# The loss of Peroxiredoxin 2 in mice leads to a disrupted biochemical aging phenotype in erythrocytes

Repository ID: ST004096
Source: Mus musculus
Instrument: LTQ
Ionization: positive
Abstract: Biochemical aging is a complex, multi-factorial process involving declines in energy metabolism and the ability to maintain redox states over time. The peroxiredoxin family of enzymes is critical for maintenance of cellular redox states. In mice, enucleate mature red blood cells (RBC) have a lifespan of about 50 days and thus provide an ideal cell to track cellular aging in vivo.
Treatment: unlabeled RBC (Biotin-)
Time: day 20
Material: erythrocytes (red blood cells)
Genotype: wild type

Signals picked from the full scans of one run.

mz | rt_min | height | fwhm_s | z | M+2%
146.2 | 0.53 | 4.7e5 | 5 | - | -
150.9 | 0.53 | 2.6e5 | 4 | - | -
138.9 | 0.53 | 1.6e5 | 4 | 1 | -
181.0 | 0.53 | 1.0e5 | 5 | - | -
121.0 | 0.54 | 1.7e5 | 3 | - | -
105.0 | 0.54 | 1.4e5 | 3 | - | -
148.9 | 0.54 | 1.3e5 | 3 | - | -
119.0 | 0.54 | 1.0e5 | 3 | - | -
136.9 | 0.55 | 1.1e5 | 3 | - | -
166.8 | 0.55 | 2.7e5 | 3 | - | -
147.1 | 0.57 | 4.7e5 | 2 | 1 | -
133.1 | 0.57 | 1.1e5 | 4 | - | -
159.0 | 0.61 | 1.9e5 | 5 | - | -
530.6 | 0.61 | 1.1e5 | 4 | - | -
462.7 | 0.63 | 1.6e5 | 4 | 1 | 18
125.0 | 0.63 | 1.2e5 | 4 | - | -
378.8 | 0.63 | 9.4e4 | 5 | 1 | 13
258.9 | 0.63 | 4.2e5 | 3 | 1 | 18
342.7 | 0.63 | 3.4e5 | 3 | 1 | 25
152.9 | 0.63 | 2.7e5 | 3 | - | -
494.6 | 0.63 | 2.1e5 | 3 | 1 | -
562.6 | 0.63 | 1.9e5 | 3 | 1 | -
630.5 | 0.63 | 1.6e5 | 3 | 1 | -
358.8 | 0.63 | 1.3e5 | 3 | - | -
782.4 | 0.63 | 1.0e5 | 3 | 1 | -
682.5 | 0.63 | 1.0e5 | 4 | 1 | -
109.0 | 0.63 | 9.5e4 | 4 | - | -
730.5 | 0.63 | 8.9e4 | 3 | 1 | -
189.2 | 0.64 | 1.8e6 | 3 | - | -
107.0 | 0.64 | 1.1e6 | 4 | - | -
190.8 | 0.64 | 9.6e5 | 2 | 1 | 14
123.0 | 0.64 | 6.7e5 | 3 | - | -
168.8 | 0.64 | 4.9e5 | 3 | - | -
326.8 | 0.64 | 3.8e5 | 4 | - | -
242.9 | 0.64 | 3.3e5 | 4 | 1 | 9
274.8 | 0.64 | 3.1e5 | 3 | 1 | 21
410.7 | 0.64 | 2.6e5 | 3 | 1 | 26
206.9 | 0.64 | 2.6e5 | 3 | - | -
478.7 | 0.64 | 2.5e5 | 4 | 1 | 27
227.0 | 0.64 | 2.4e5 | 3 | - | -
310.8 | 0.64 | 2.4e5 | 4 | - | -
546.6 | 0.64 | 1.8e5 | 4 | 1 | -
426.7 | 0.64 | 1.7e5 | 3 | 1 | -
614.6 | 0.64 | 1.6e5 | 4 | 1 | -
646.5 | 0.64 | 1.4e5 | 2 | 1 | -
714.5 | 0.64 | 1.3e5 | 3 | 1 | -
578.6 | 0.64 | 1.3e5 | 3 | 1 | -
152.4 | 0.64 | 1.2e5 | 2 | - | -
766.5 | 0.64 | 1.2e5 | 3 | 1 | -
510.6 | 0.64 | 1.2e5 | 2 | - | -
698.5 | 0.64 | 1.2e5 | 3 | 1 | -
290.8 | 0.64 | 9.5e4 | 3 | - | -
175.0 | 0.65 | 8.7e5 | 3 | 1 | 7
236.1 | 0.65 | 1.4e5 | 1 | 1 | 15
104.1 | 0.65 | 5.2e6 | 1 | 1 | -
198.1 | 0.65 | 1.6e5 | 1 | - | -
134.1 | 0.66 | 5.5e5 | 1 | - | -
185.1 | 0.66 | 1.3e5 | 1 | - | -
133.1 | 0.66 | 1.1e5 | 3 | - | -
121.1 | 0.66 | 9.0e4 | 2 | - | -
147.1 | 0.66 | 2.9e6 | 1 | 1 | 2
210.1 | 0.67 | 3.8e5 | 2 | - | -
226.1 | 0.67 | 3.3e5 | 2 | - | -
397.0 | 0.67 | 1.6e5 | 2 | 1 | -
120.1 | 0.67 | 1.2e5 | 2 | - | -
285.9 | 0.68 | 1.3e6 | 3 | 1 | 4
258.1 | 0.68 | 3.2e5 | 2 | - | -
472.7 | 0.68 | 1.4e5 | 2 | 1 | 9
162.1 | 0.68 | 8.6e5 | 2 | 1 | -
356.2 | 0.68 | 2.2e5 | 3 | - | -
187.9 | 0.68 | 1.4e5 | 3 | - | -
170.1 | 0.69 | 9.3e5 | 3 | 1 | -
357.0 | 0.69 | 7.0e5 | 2 | 1 | 6
205.1 | 0.69 | 4.3e5 | 4 | 1 | -
202.0 | 0.69 | 3.6e5 | 3 | 1 | 19
374.8 | 0.69 | 3.6e5 | 2 | 1 | 6
152.1 | 0.69 | 3.0e5 | 3 | - | -
339.1 | 0.69 | 2.8e5 | 2 | 1 | 6
220.0 | 0.69 | 1.2e5 | 3 | 1 | -
201.3 | 0.69 | 1.2e5 | 3 | - | -
151.1 | 0.69 | 1.1e5 | 6 | - | -
338.2 | 0.69 | 1.0e5 | 2 | - | -
118.1 | 0.70 | 8.5e5 | 2 | 1 | -
176.1 | 0.70 | 1.9e5 | 2 | 1 | -
146.1 | 0.72 | 5.1e5 | 2 | - | -
132.1 | 0.73 | 5.3e5 | 2 | - | -
116.1 | 0.76 | 3.2e5 | 2 | - | -
230.1 | 0.79 | 1.2e6 | 3 | 1 | 5
457.1 | 0.79 | 2.1e5 | 3 | 1 | -
459.1 | 0.79 | 1.4e5 | 2 | 1 | 13
278.1 | 0.90 | 9.1e4 | 3 | - | -
160.1 | 0.90 | 1.8e6 | 2 | 1 | 1
118.1 | 1.01 | 2.1e5 | 2 | - | -
204.1 | 1.06 | 6.4e6 | 2 | 1 | 1
170.1 | 1.09 | 1.0e7 | 2 | 1 | 1
338.7 | 1.09 | 2.8e5 | 2 | 1 | -
348.1 | 1.10 | 5.8e5 | 2 | 1 | 3
153.1 | 1.13 | 3.4e7 | 2 | 1 | 5
304.7 | 1.13 | 8.2e5 | 2 | 1 | -
338.1 | 1.13 | 3.3e5 | 2 | 1 | 8
